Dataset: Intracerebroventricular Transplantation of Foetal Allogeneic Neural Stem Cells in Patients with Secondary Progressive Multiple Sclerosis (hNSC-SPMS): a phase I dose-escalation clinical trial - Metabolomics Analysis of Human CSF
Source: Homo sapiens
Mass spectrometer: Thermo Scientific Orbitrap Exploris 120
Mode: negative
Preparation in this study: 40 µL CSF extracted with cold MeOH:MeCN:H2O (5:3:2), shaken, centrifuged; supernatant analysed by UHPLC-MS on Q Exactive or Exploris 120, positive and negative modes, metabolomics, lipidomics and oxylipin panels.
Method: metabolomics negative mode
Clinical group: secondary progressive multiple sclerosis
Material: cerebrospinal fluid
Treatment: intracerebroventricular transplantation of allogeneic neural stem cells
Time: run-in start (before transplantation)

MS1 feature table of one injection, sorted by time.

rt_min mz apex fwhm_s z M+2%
0.84 256.9268 2.1e5 3 - -
0.84 328.9011 1.6e5 4 - -
0.84 432.8731 1.3e5 2 - -
0.84 140.9782 1.3e5 4 - -
0.84 628.7707 1.1e5 2 - -
0.84 144.9754 1.1e5 4 - -
0.84 184.9679 9.1e4 3 - -
0.84 156.9650 8.9e4 5 - -
0.84 312.9143 8.8e4 2 - -
0.84 264.9263 8.2e4 4 - -
0.84 206.9289 8.2e4 3 - -
0.84 330.8983 7.9e4 2 - -
0.84 180.9262 2.5e5 5 - -
0.84 191.0197 2.0e5 14 - -
0.84 244.9058 1.9e5 4 - -
0.84 206.9499 1.1e5 4 - -
0.84 178.9340 1.0e5 5 - -
0.84 246.8979 9.7e4 4 - -
0.84 182.9232 8.0e4 5 - -
0.84 168.9731 7.8e4 3 - -
0.84 416.8419 7.6e4 2 - -
0.84 208.9211 7.5e4 4 - -
0.84 408.8547 7.2e4 2 - -
0.84 76.9590 7.0e4 7 - -
0.84 220.9187 6.4e4 4 - -
0.85 122.9676 2.1e5 4 - -
0.85 74.9619 2.0e5 8 - -
0.85 243.0623 6.0e4 3 - -
0.85 92.9280 1.4e5 13 - -
0.85 224.9338 1.1e5 5 - -
0.85 166.9574 6.3e4 3 - -
0.86 220.9136 5.9e4 6 - -
0.89 151.0262 5.0e5 1 - -
0.89 180.0666 4.9e5 1 - -
0.90 135.0313 2.0e5 1 - -
0.90 131.0714 7.4e5 1 1 -
0.90 243.0623 5.6e5 1 1 -
0.90 279.0390 1.6e5 1 - -
0.90 96.9697 1.6e5 41 - -
0.90 281.0360 6.1e4 1 - -
0.91 136.8917 2.8e5 14 - -
0.91 212.0904 2.4e5 2 1 -
0.91 170.0799 1.3e5 2 - -
0.91 198.0748 8.7e4 2 - -
0.92 96.9601 1.6e5 7 - -
0.92 188.0460 6.3e4 2 - -
0.92 124.0404 6.0e4 14 - -
0.94 135.8948 1.0e5 14 - -
0.94 134.8947 8.5e5 17 - -
0.94 194.9059 6.1e5 10 - -
0.94 195.9058 9.0e4 10 - -
0.95 193.9631 8.1e4 22 - -
0.99 98.0248 1.6e5 20 - -
0.99 84.9907 1.7e5 9 - -
1.02 96.9601 1.9e5 8 - -
1.03 93.0207 1.0e5 4 - -
1.03 267.0735 6.6e4 3 - -
1.07 129.0558 5.4e5 9 1 -
1.08 136.8920 1.4e5 1 - -
1.09 94.9251 9.8e4 33 - -
1.09 96.9601 1.7e5 1 - -
1.10 116.9725 2.2e5 8 - -
1.10 93.0207 9.9e4 4 - -
1.10 98.0248 1.7e5 10 - -
1.13 96.9601 1.9e5 6 - -
1.18 172.9942 1.6e5 9 - -
1.21 164.0718 5.1e5 14 - -
1.21 97.0408 7.7e4 27 - -
1.22 124.0404 6.4e4 17 - -
1.24 176.9811 9.8e4 25 - -
1.25 96.9601 1.9e5 6 - -
1.25 83.0251 4.4e5 53 1 -
1.27 68.0142 1.6e5 53 - -
1.27 312.8229 6.7e4 59 - -
1.27 165.8374 6.2e4 17 - -
1.27 117.0044 6.5e4 23 - -
1.28 203.0231 8.9e5 38 - -
1.28 159.0150 4.3e5 31 - -
1.29 236.9923 2.5e5 30 - -
1.29 91.0221 1.1e5 3 - -
1.29 189.0074 3.3e5 37 - -
1.29 86.0248 1.0e5 58 - -
1.29 144.9993 8.9e4 35 - -
1.29 334.9770 6.2e4 30 - -
1.30 91.0221 9.6e4 1 - -
1.30 161.0126 6.6e4 26 - -
1.31 93.0207 1.2e5 15 - -
1.32 287.0110 8.4e4 24 - -
1.32 204.0264 6.1e4 36 1 -
1.32 203.0295 1.4e5 37 1 -
1.32 112.9857 1.3e5 15 - -
1.32 194.9059 1.3e5 9 - -
1.32 343.0371 9.1e4 25 - -
1.32 113.0357 7.1e4 54 - -
1.33 301.0267 1.3e5 21 - -
1.34 163.8404 6.4e4 19 - -
1.35 329.0216 6.8e4 18 - -
1.37 222.9767 9.3e4 36 1 -
1.37 172.9942 3.4e5 21 - -
1.37 96.9601 1.7e5 4 - -
